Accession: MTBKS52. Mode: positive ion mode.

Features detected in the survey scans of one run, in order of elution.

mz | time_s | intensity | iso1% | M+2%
117.942 | 5 | 1.6e1 | - | -
185.990 | 6 | 1.2e1 | - | -
139.967 | 6 | 1.5e1 | - | -
155.001 | 8 | 2.8e1 | - | -
145.956 | 8 | 1.2e1 | - | -
102.018 | 9 | 9.1e0 | - | -
140.998 | 9 | 5.1e0 | - | -
159.967 | 10 | 8.1e0 | - | -
117.937 | 11 | 1.6e1 | - | -
102.092 | 13 | 1.4e1 | - | -
130.007 | 14 | 6.1e0 | - | -
115.975 | 15 | 6.1e0 | - | -
117.940 | 16 | 1.3e1 | - | -
143.964 | 16 | 1.8e1 | - | -
159.970 | 17 | 8.1e0 | - | -
140.954 | 18 | 6.1e0 | - | -
142.967 | 19 | 1.2e1 | - | -
117.936 | 19 | 1.7e1 | - | -
155.006 | 20 | 2.3e1 | - | -
101.965 | 20 | 5.1e0 | - | -
143.968 | 21 | 2.1e1 | - | -
160.989 | 21 | 7.1e0 | - | -
112.961 | 21 | 6.4e0 | - | -
107.072 | 21 | 6.1e0 | - | -
185.989 | 22 | 1.3e1 | - | -
101.971 | 22 | 5.5e0 | - | -
139.971 | 23 | 1.3e1 | - | -
128.955 | 24 | 1.9e1 | - | -
117.939 | 24 | 1.4e1 | - | -
118.941 | 24 | 6.1e0 | - | -
114.078 | 24 | 8.5e0 | - | -
145.933 | 25 | 1.2e1 | - | -
117.935 | 26 | 1.2e1 | - | -
130.011 | 27 | 5.1e0 | - | -
155.009 | 29 | 2.5e1 | - | -
186.965 | 29 | 1.3e1 | - | -
185.996 | 29 | 1.0e1 | - | -
149.956 | 29 | 5.1e0 | - | -
156.967 | 29 | 8.8e0 | - | -
128.034 | 30 | 5.1e0 | - | -
156.006 | 30 | 5.1e0 | - | -
151.947 | 31 | 5.1e0 | - | -
107.956 | 31 | 6.1e0 | - | -
220.050 | 31 | 5.1e0 | - | -
142.960 | 32 | 1.5e1 | - | -
160.997 | 32 | 6.1e0 | - | -
174.039 | 32 | 5.1e0 | - | -
145.973 | 34 | 1.1e1 | - | -
130.972 | 34 | 2.0e1 | - | -
115.960 | 34 | 8.1e0 | - | -
107.075 | 34 | 6.1e0 | - | -
128.956 | 35 | 2.3e1 | - | -
114.977 | 37 | 7.1e0 | - | -
149.963 | 37 | 5.1e0 | - | -
117.938 | 37 | 1.3e1 | - | -
145.939 | 38 | 1.4e1 | - | -
102.019 | 38 | 5.1e0 | - | -
158.968 | 38 | 3.9e1 | - | -
118.945 | 39 | 8.7e0 | - | -
143.961 | 39 | 1.9e1 | - | -
102.089 | 39 | 1.1e1 | - | -
155.003 | 40 | 2.6e1 | - | -
146.164 | 40 | 2.4e1 | - | -
171.068 | 42 | 3.1e1 | - | -
175.051 | 42 | 7.1e0 | - | -
301.903 | 42 | 2.9e1 | - | -
133.001 | 42 | 2.8e1 | - | -
151.953 | 42 | 2.1e1 | - | -
497.931 | 42 | 1.9e1 | - | -
110.264 | 42 | 9.1e0 | - | -
525.904 | 43 | 3.9e1 | - | -
612.892 | 43 | 3.8e1 | - | -
105.007 | 43 | 2.6e1 | - | -
712.804 | 43 | 1.5e1 | - | -
102.021 | 43 | 1.4e1 | - | -
302.910 | 43 | 6.1e0 | - | -
556.857 | 43 | 2.7e1 | - | -
222.911 | 43 | 2.1e1 | - | -
328.907 | 43 | 1.6e1 | - | -
153.952 | 43 | 1.6e1 | - | -
116.988 | 43 | 1.5e1 | - | -
168.055 | 43 | 1.4e1 | - | -
218.993 | 43 | 1.2e1 | - | -
123.043 | 44 | 3.5e1 | - | -
265.936 | 44 | 2.8e1 | - | -
152.043 | 44 | 2.4e1 | - | -
117.944 | 44 | 2.1e1 | - | -
787.784 | 44 | 1.0e1 | - | -
1444.358 | 47 | 2.5e1 | - | -
1201.439 | 47 | 4.5e1 | - | -
1186.449 | 48 | 2.8e1 | - | -
118.090 | 52 | 3.6e1 | - | -
203.056 | 52 | 3.2e1 | - | -
109.029 | 52 | 1.3e1 | - | -
510.808 | 52 | 1.0e1 | - | -
111.046 | 55 | 4.4e1 | - | -
115.039 | 56 | 2.6e1 | - | -
225.023 | 56 | 2.2e1 | - | -
143.037 | 56 | 2.1e1 | - | -
503.213 | 56 | 3.3e1 | - | -
